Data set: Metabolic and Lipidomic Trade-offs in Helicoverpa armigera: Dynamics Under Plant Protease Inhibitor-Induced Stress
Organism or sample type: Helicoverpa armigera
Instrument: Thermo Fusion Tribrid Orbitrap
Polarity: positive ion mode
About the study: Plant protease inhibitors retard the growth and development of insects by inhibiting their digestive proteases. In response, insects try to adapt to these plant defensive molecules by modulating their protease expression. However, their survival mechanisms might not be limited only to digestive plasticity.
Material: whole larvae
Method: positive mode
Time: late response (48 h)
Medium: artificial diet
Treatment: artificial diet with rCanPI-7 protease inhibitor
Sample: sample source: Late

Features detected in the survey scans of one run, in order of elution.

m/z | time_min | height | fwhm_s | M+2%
368.350 | 3.72 | 5.8e4 | 22 | -
277.210 | 3.72 | 5.6e4 | 18 | -
612.321 | 3.75 | 1.0e6 | 29 | -
570.349 | 3.75 | 1.0e6 | 16 | 8
586.323 | 3.75 | 1.2e5 | 15 | -
522.303 | 3.75 | 1.1e5 | 15 | -
566.390 | 3.75 | 1.0e5 | 20 | -
850.515 | 3.75 | 9.8e4 | 29 | -
319.188 | 3.75 | 9.2e4 | 24 | -
311.292 | 3.75 | 7.4e4 | 16 | -
1004.570 | 3.75 | 6.8e4 | 20 | -
348.199 | 3.75 | 5.5e4 | 20 | -
424.360 | 3.78 | 2.8e5 | 15 | -
400.376 | 3.78 | 2.4e5 | 22 | -
354.334 | 3.78 | 2.3e5 | 25 | -
680.308 | 3.78 | 1.8e5 | 40 | -
330.298 | 3.78 | 1.6e5 | 13 | -
539.367 | 3.78 | 8.7e4 | 15 | -
380.334 | 3.78 | 7.9e4 | 31 | -
842.583 | 3.81 | 1.0e6 | 11 | 13
826.517 | 3.81 | 1.6e5 | 34 | -
1016.613 | 3.81 | 1.4e5 | 15 | -
602.292 | 3.81 | 1.2e5 | 18 | -
372.344 | 3.81 | 8.1e4 | 33 | -
324.287 | 3.84 | 1.2e6 | 15 | -
532.334 | 3.84 | 1.2e6 | 15 | 6
524.268 | 3.84 | 4.3e5 | 43 | -
346.269 | 3.84 | 1.9e5 | 15 | -
864.565 | 3.84 | 1.5e5 | 11 | -
830.583 | 3.84 | 1.4e5 | 11 | -
592.256 | 3.84 | 1.4e5 | 47 | -
690.453 | 3.84 | 1.2e5 | 15 | -
363.308 | 3.84 | 1.1e5 | 31 | -
994.631 | 3.84 | 1.1e5 | 22 | -
695.408 | 3.84 | 1.0e5 | 15 | -
543.322 | 3.84 | 9.5e4 | 16 | -
517.332 | 3.84 | 8.7e4 | 33 | -
638.458 | 3.84 | 7.9e4 | 27 | -
525.298 | 3.84 | 5.8e4 | 6 | -
868.524 | 3.84 | 5.4e4 | 18 | -
548.307 | 3.87 | 1.0e5 | 11 | -
600.320 | 3.87 | 8.7e4 | 15 | -
343.219 | 3.87 | 8.3e4 | 15 | -
894.565 | 3.87 | 7.2e4 | 29 | -
411.206 | 3.87 | 4.5e4 | 15 | -
452.370 | 3.90 | 9.7e4 | 16 | -
816.281 | 3.90 | 5.3e4 | 29 | -
728.230 | 3.90 | 4.9e4 | 25 | -
851.518 | 3.90 | 4.3e4 | 11 | -
319.282 | 3.93 | 2.3e5 | 458 | -
468.306 | 3.93 | 7.5e4 | 24 | -
660.243 | 3.93 | 6.7e4 | 34 | -
480.332 | 3.96 | 2.2e5 | 14 | -
658.506 | 3.96 | 2.0e5 | 31 | -
336.308 | 3.96 | 6.2e4 | 34 | -
370.402 | 3.96 | 4.5e4 | 14 | -
621.389 | 3.96 | 4.4e4 | 29 | -
469.309 | 3.96 | 4.4e4 | 9 | -
748.295 | 3.99 | 8.3e4 | 38 | -
557.305 | 3.99 | 7.0e4 | 14 | -
1062.676 | 3.99 | 4.4e4 | 9 | -
541.331 | 4.02 | 5.4e5 | 13 | 16
501.339 | 4.02 | 8.7e4 | 14 | -
368.386 | 4.02 | 6.9e4 | 21 | -
529.323 | 4.05 | 1.2e6 | 20 | 8
991.548 | 4.05 | 6.9e5 | 16 | 24
414.355 | 4.05 | 4.9e5 | 18 | -
526.406 | 4.05 | 4.5e5 | 14 | -
536.376 | 4.05 | 3.9e5 | 13 | 7
1007.522 | 4.05 | 3.1e5 | 11 | 30
357.297 | 4.05 | 1.6e5 | 16 | -
399.319 | 4.05 | 8.5e4 | 16 | -
519.349 | 4.05 | 7.4e4 | 13 | -
492.365 | 4.05 | 5.8e4 | 11 | -
507.289 | 4.05 | 4.6e4 | 16 | -
614.480 | 4.08 | 3.2e5 | 21 | -
376.316 | 4.08 | 2.9e5 | 18 | -
516.329 | 4.08 | 2.7e5 | 23 | -
640.391 | 4.08 | 2.7e5 | 40 | 10
336.324 | 4.08 | 2.3e5 | 20 | -
573.386 | 4.08 | 1.4e5 | 18 | -
674.435 | 4.08 | 1.3e5 | 34 | -
554.401 | 4.08 | 1.2e5 | 14 | -
685.424 | 4.08 | 1.2e5 | 11 | -
559.357 | 4.08 | 9.1e4 | 14 | -
860.595 | 4.08 | 7.5e4 | 11 | -
485.307 | 4.08 | 4.9e4 | 16 | -
275.256 | 4.08 | 4.7e4 | 14 | -
269.209 | 4.08 | 4.5e4 | 118 | -
309.201 | 4.11 | 4.5e4 | 20 | -
570.454 | 4.17 | 3.8e5 | 20 | 6
598.449 | 4.17 | 5.2e4 | 14 | -
461.284 | 4.23 | 8.4e4 | 32 | -
392.311 | 4.23 | 5.4e4 | 22 | -
554.422 | 4.23 | 5.2e4 | 14 | -
536.367 | 4.26 | 5.5e5 | 18 | 6
526.428 | 4.26 | 4.3e5 | 20 | -
374.300 | 4.26 | 2.1e5 | 18 | -
533.354 | 4.26 | 9.9e4 | 71 | -
505.253 | 4.26 | 5.9e4 | 11 | -
578.475 | 4.26 | 5.7e4 | 14 | -
446.417 | 4.26 | 4.7e4 | 13 | -
558.350 | 4.26 | 4.4e4 | 14 | -
494.321 | 4.29 | 9.0e4 | 18 | -
864.554 | 4.29 | 5.6e4 | 22 | -
352.319 | 4.32 | 5.7e5 | 16 | -
510.397 | 4.32 | 5.5e4 | 13 | -
423.257 | 4.32 | 4.5e4 | 14 | -
497.192 | 4.32 | 4.4e4 | 22 | -
482.402 | 4.35 | 5.0e5 | 16 | -
355.282 | 4.35 | 4.4e5 | 27 | -
337.271 | 4.35 | 3.9e5 | 22 | -
263.235 | 4.35 | 3.6e5 | 27 | -
439.234 | 4.35 | 2.6e5 | 18 | -
505.324 | 4.35 | 2.5e5 | 31 | -
424.373 | 4.35 | 2.0e5 | 11 | -
793.509 | 4.35 | 1.1e5 | 13 | -
464.311 | 4.35 | 9.8e4 | 16 | -
367.366 | 4.35 | 5.8e4 | 24 | -
589.443 | 4.35 | 5.6e4 | 13 | -
245.225 | 4.35 | 5.0e4 | 29 | -
734.569 | 4.35 | 4.8e4 | 14 | -
876.555 | 4.35 | 4.6e4 | 23 | -
323.256 | 4.35 | 4.4e4 | 16 | -
380.347 | 4.38 | 7.2e5 | 13 | -
507.221 | 4.38 | 2.0e5 | 25 | -
417.258 | 4.38 | 1.4e5 | 14 | -
321.277 | 4.38 | 8.5e4 | 14 | -
295.261 | 4.38 | 8.4e4 | 38 | -
575.208 | 4.38 | 7.2e4 | 25 | -
344.277 | 4.38 | 5.3e4 | 22 | -
303.266 | 4.41 | 1.2e5 | 14 | -
732.543 | 4.41 | 1.0e5 | 31 | -
731.539 | 4.41 | 1.0e5 | 20 | -
692.446 | 4.41 | 9.2e4 | 22 | -
383.328 | 4.41 | 9.1e4 | 16 | -
466.371 | 4.41 | 7.6e4 | 16 | -
412.303 | 4.41 | 5.0e4 | 14 | -
338.303 | 4.41 | 4.5e4 | 16 | -
702.467 | 4.41 | 4.4e4 | 20 | -
328.282 | 4.44 | 3.3e5 | 34 | -
358.353 | 4.44 | 2.2e5 | 14 | -
401.338 | 4.44 | 1.2e5 | 13 | -
483.341 | 4.44 | 1.0e5 | 14 | -
366.295 | 4.44 | 1.0e5 | 13 | -
594.360 | 4.44 | 8.3e4 | 13 | -
298.272 | 4.44 | 6.5e4 | 16 | -
437.339 | 4.44 | 5.3e4 | 13 | -
455.349 | 4.44 | 5.2e4 | 13 | -
408.290 | 4.47 | 4.3e5 | 14 | 5
438.376 | 4.47 | 3.8e5 | 18 | 11
344.314 | 4.47 | 1.6e5 | 16 | -
498.412 | 4.47 | 1.2e5 | 13 | -
495.341 | 4.47 | 6.1e4 | 13 | -
422.345 | 4.47 | 5.6e4 | 13 | -
359.355 | 4.47 | 5.4e4 | 11 | -
414.391 | 4.47 | 4.6e4 | 22 | -
623.345 | 4.50 | 9.5e4 | 22 | -
864.627 | 4.50 | 5.9e4 | 20 | -
358.386 | 4.50 | 4.3e4 | 16 | -
674.458 | 4.53 | 5.1e4 | 11 | -
393.237 | 4.56 | 4.2e5 | 25 | 7
861.544 | 4.56 | 2.1e5 | 31 | -
394.350 | 4.56 | 1.9e5 | 18 | -
377.324 | 4.56 | 1.2e5 | 22 | -
358.381 | 4.56 | 1.0e5 | 20 | -
746.479 | 4.59 | 2.8e5 | 14 | 13
751.435 | 4.59 | 2.3e5 | 13 | 15
372.308 | 4.59 | 1.4e5 | 18 | -
529.203 | 4.59 | 4.5e4 | 18 | -
441.370 | 4.62 | 6.2e4 | 14 | -
423.272 | 4.62 | 5.2e4 | 84 | -
767.409 | 4.62 | 4.3e4 | 13 | -
333.238 | 4.65 | 1.0e6 | 25 | -
261.219 | 4.65 | 3.0e5 | 14 | -
356.314 | 4.65 | 3.0e5 | 23 | -
481.362 | 4.65 | 2.7e5 | 13 | -
423.359 | 4.65 | 1.7e5 | 11 | -
445.251 | 4.65 | 1.4e5 | 14 | -
349.212 | 4.65 | 1.3e5 | 27 | -
510.279 | 4.65 | 8.9e4 | 52 | -
243.209 | 4.65 | 6.5e4 | 13 | -
830.550 | 4.68 | 7.3e5 | 36 | -
846.544 | 4.68 | 5.0e5 | 22 | -
328.355 | 4.68 | 1.1e5 | 18 | -
868.526 | 4.68 | 9.4e4 | 14 | -
575.256 | 4.68 | 9.3e4 | 11 | -
287.220 | 4.68 | 8.9e4 | 129 | -
425.296 | 4.68 | 8.4e4 | 13 | -
986.593 | 4.68 | 7.9e4 | 13 | -
350.324 | 4.68 | 5.9e4 | 22 | -
311.246 | 4.68 | 4.6e4 | 11 | -
529.324 | 4.71 | 2.6e5 | 23 | -
991.548 | 4.71 | 1.8e5 | 20 | 31
851.519 | 4.71 | 7.0e4 | 11 | -
312.360 | 4.71 | 4.6e4 | 22 | -
300.288 | 4.74 | 5.4e5 | 11 | -
677.399 | 4.74 | 1.2e5 | 13 | -
314.340 | 4.77 | 1.0e6 | 16 | 2
594.360 | 4.77 | 1.3e5 | 14 | -
